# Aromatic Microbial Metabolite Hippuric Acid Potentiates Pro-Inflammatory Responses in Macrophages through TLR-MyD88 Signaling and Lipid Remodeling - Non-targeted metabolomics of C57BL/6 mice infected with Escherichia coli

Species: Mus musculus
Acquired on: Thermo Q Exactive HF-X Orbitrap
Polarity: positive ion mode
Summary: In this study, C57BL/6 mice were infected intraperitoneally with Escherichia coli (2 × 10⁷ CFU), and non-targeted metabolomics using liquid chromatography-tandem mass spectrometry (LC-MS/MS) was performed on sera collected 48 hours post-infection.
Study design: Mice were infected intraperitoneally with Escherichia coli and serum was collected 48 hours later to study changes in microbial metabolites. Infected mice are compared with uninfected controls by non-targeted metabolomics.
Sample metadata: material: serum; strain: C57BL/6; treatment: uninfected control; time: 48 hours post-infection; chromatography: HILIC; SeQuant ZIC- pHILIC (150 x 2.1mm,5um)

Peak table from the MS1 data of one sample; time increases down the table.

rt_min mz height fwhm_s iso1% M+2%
0.15 168.1235 5.4e6 7 - -
0.23 141.1138 5.1e6 11 - -
0.23 190.1079 3.4e6 30 - -
0.27 88.0760 4.0e6 8 - -
0.27 118.0866 3.6e6 14 - -
0.27 61.0400 2.2e6 14 - -
0.29 83.0606 1.2e6 16 6 -
0.38 279.1596 2.9e6 26 - -
0.40 168.1235 5.5e6 23 - -
0.46 194.0851 6.2e6 8 - -
0.46 141.1139 5.4e6 26 - -
0.48 212.0909 3.6e5 5 - -
0.52 118.0866 3.6e6 50 - -
0.52 130.1594 1.7e6 60 - -
0.52 83.0606 1.3e6 21 - -
0.58 212.0902 2.9e5 29 - -
0.59 88.0760 4.1e6 37 - -
0.63 61.0400 2.4e6 25 - -
0.67 135.1020 4.7e6 28 - -
0.67 59.0608 1.1e6 7 - -
0.75 168.1235 5.4e6 11 - -
0.79 104.0720 3.6e5 8 - -
0.84 168.1235 5.2e6 5 - -
0.84 135.1019 4.9e6 14 - -
0.84 61.0400 2.1e6 8 - -
0.90 168.1235 5.5e6 5 - -
0.94 141.1138 5.2e6 18 - -
0.94 190.1079 3.5e6 26 - -
0.94 61.0400 2.3e6 19 - -
0.98 212.0896 3.1e5 24 - -
1.00 194.0851 6.0e6 9 - -
1.05 104.1073 3.0e6 34 - -
1.09 88.0760 3.8e6 17 - -
1.11 135.1019 4.4e6 129 - -
1.11 212.0904 3.3e5 23 - -
1.13 141.1139 4.9e6 31 - -
1.13 190.1079 3.2e6 19 - -
1.20 576.4998 2.5e6 8 40 -
1.20 578.5159 1.5e6 9 40 -
1.20 574.4842 1.0e6 9 40 -
1.20 624.5000 8.0e5 7 41 -
1.20 552.4999 6.8e5 10 47 -
1.20 580.5317 5.2e5 9 52 -
1.20 550.4846 4.9e5 8 52 -
1.20 598.4842 4.6e5 8 50 -
1.20 566.4218 4.5e5 8 - -
1.20 546.4530 4.4e5 8 - -
1.20 596.5265 3.8e5 7 - -
1.20 600.4996 3.2e5 6 - -
1.20 282.2796 2.3e5 8 - -
1.22 559.4734 1.3e6 9 39 -
1.22 548.4687 7.7e5 8 42 -
1.22 518.4217 6.2e5 9 - -
1.22 540.4059 5.4e5 8 37 -
1.22 575.4684 4.4e5 8 - -
1.22 563.5056 4.0e5 7 - -
1.22 542.4219 3.7e5 6 - -
1.22 516.4061 3.2e5 8 - -
1.22 572.4686 2.9e5 6 - -
1.24 251.2012 1.6e6 12 17 -
1.24 561.4892 1.6e6 8 42 -
1.24 520.4373 8.8e5 9 28 -
1.24 545.4942 6.5e5 8 - -
1.24 533.4576 6.3e5 10 32 -
1.24 579.5001 5.3e5 8 - -
1.24 543.4785 5.2e5 9 - -
1.24 517.4629 5.0e5 10 - -
1.24 557.4578 4.7e5 8 - -
1.24 522.4528 4.5e5 9 - -
1.24 535.4735 4.2e5 7 - -
1.24 488.3744 4.0e5 6 - -
1.24 519.4786 3.9e5 7 - -
1.24 475.2982 3.5e5 6 - -
1.24 531.4418 3.5e5 8 - -
1.24 384.5825 3.2e5 6 - -
1.24 496.4370 3.0e5 7 - -
1.24 554.5159 2.8e5 6 - -
1.24 541.4630 2.7e5 6 - -
1.24 512.3746 2.7e5 7 - -
1.24 536.4321 2.7e5 7 - -
1.24 549.4529 2.6e5 5 - -
1.24 551.4686 2.5e5 6 - -
1.24 507.4421 2.4e5 4 - -
1.26 466.3901 1.1e6 8 28 -
1.26 492.4058 1.1e6 9 31 -
1.26 503.4106 9.9e5 9 34 -
1.26 469.3900 9.0e5 8 - -
1.26 577.4841 8.5e5 9 39 -
1.26 505.4263 8.4e5 9 32 -
1.26 521.4214 8.4e5 9 34 -
1.26 468.4056 8.1e5 9 31 -
1.26 433.3685 7.8e5 9 - -
1.26 490.3902 7.5e5 9 31 -
1.26 359.1860 7.4e5 9 - -
1.26 477.3949 7.3e5 9 - -
1.26 205.1593 7.0e5 12 - -
1.26 494.4214 6.7e5 10 - -
1.26 350.2075 6.0e5 11 57 -
1.26 290.1899 5.7e5 6 - -
1.26 519.4057 5.4e5 7 - -
1.26 415.3577 5.3e5 8 - -
1.26 514.3903 4.9e5 9 - -
1.26 391.3578 4.5e5 6 - -
1.26 473.3635 4.4e5 8 - -
1.26 568.4376 4.2e5 8 - -
1.26 501.3948 3.9e5 8 - -
1.26 405.3734 3.8e5 7 - -
1.26 599.2878 3.7e5 7 - -
1.26 389.3420 3.7e5 8 - -
1.26 369.3523 3.6e5 10 - -
1.26 540.4634 3.5e5 6 - -
1.26 459.3839 3.4e5 7 - -
1.26 495.4057 3.4e5 8 - -
1.26 491.3743 3.3e5 4 - -
1.26 523.4372 3.3e5 6 - -
1.26 403.3578 3.3e5 6 - -
1.26 489.4312 3.2e5 7 - -
1.26 461.4000 3.1e5 8 - -
1.26 538.4481 3.0e5 9 - -
1.26 486.3588 2.9e5 4 - -
1.26 407.3530 2.8e5 6 - -
1.26 377.3422 2.8e5 7 - -
1.26 417.3732 2.7e5 6 - -
1.26 510.4167 2.7e5 4 - -
1.26 313.1547 2.7e5 4 - -
1.26 491.7970 2.5e5 4 - -
1.26 435.3478 2.4e5 6 - -
1.26 470.4214 2.3e5 6 - -
1.28 223.1699 4.0e6 10 15 -
1.28 627.5362 3.1e6 7 50 -
1.28 346.2748 2.2e6 7 19 -
1.28 447.3478 1.5e6 8 32 -
1.28 436.3431 1.4e6 8 28 -
1.28 449.3634 1.2e6 9 36 -
1.28 438.3587 9.2e5 8 - -
1.28 599.5047 9.0e5 8 - -
1.28 351.2901 9.0e5 8 - -
1.28 462.3587 8.7e5 8 - -
1.28 464.3745 8.6e5 8 - -
1.28 434.7810 7.0e5 9 38 -
1.28 475.3792 6.7e5 8 - -
1.28 421.3319 6.6e5 8 - -
1.28 440.3742 6.0e5 8 - -
1.28 463.3428 6.0e5 7 - -
1.28 451.3792 5.8e5 8 - -
1.28 465.3586 5.7e5 8 - -
1.28 431.3529 5.7e5 8 - -
1.28 625.5203 5.4e5 7 - -
1.28 467.3742 5.3e5 9 - -
1.28 405.3372 5.3e5 7 - -
1.28 575.5045 5.0e5 8 - -
1.28 293.1391 4.9e5 12 - -
1.28 603.5363 4.6e5 6 - -
1.28 482.3851 4.6e5 7 - -
1.28 364.2853 4.5e5 6 - -
1.28 331.1910 4.4e5 7 - -
1.28 460.3430 4.4e5 7 - -
1.28 343.1910 4.3e5 4 - -
1.28 257.1179 4.2e5 6 - -
1.28 454.3535 4.1e5 8 - -
1.28 253.2532 4.0e5 12 - -
1.28 319.1546 4.0e5 7 - -
1.28 387.2174 3.9e5 6 - -
1.28 359.2951 3.9e5 6 - -
1.28 478.3539 3.8e5 6 - -
1.28 291.1234 3.8e5 8 - -
1.28 461.3271 3.7e5 8 - -
1.28 333.2792 3.4e5 7 - -
1.28 493.3899 3.1e5 7 - -
1.28 313.2743 3.1e5 8 - -
1.28 363.2173 2.7e5 7 - -
1.28 423.3477 2.7e5 7 - -
1.28 379.2854 2.4e5 7 - -
1.30 239.1397 6.4e6 26 - -
1.30 329.2481 4.2e6 7 20 -
1.30 221.1543 3.5e6 10 12 -
1.30 95.0859 2.8e6 27 - -
1.30 105.0703 2.7e6 8 - -
1.30 362.2697 2.4e6 7 25 -
1.30 338.2696 2.3e6 8 20 -
1.30 293.1915 1.8e6 8 43 -
1.30 331.2638 1.7e6 7 25 -
1.30 118.0655 1.7e6 25 - -
1.30 107.0859 1.5e6 30 - -
1.30 309.2219 1.3e6 7 - -
1.30 135.1172 1.2e6 20 - -
1.30 81.0702 1.2e6 13 - -
1.30 179.1072 1.2e6 30 - -
1.30 163.1486 1.2e6 12 - -
1.30 410.3274 1.0e6 8 - -
1.30 261.1856 1.0e6 7 - -
1.30 445.3321 1.0e6 9 - -
1.30 377.1966 9.9e5 8 - -
1.30 159.1173 9.6e5 7 - -
1.30 361.2017 9.5e5 8 - -
1.30 344.2591 8.9e5 7 - -
1.30 346.1690 8.5e5 7 - -
1.30 315.2325 7.9e5 8 - -
1.30 336.2540 7.1e5 7 - -
1.30 201.1644 7.0e5 9 - -
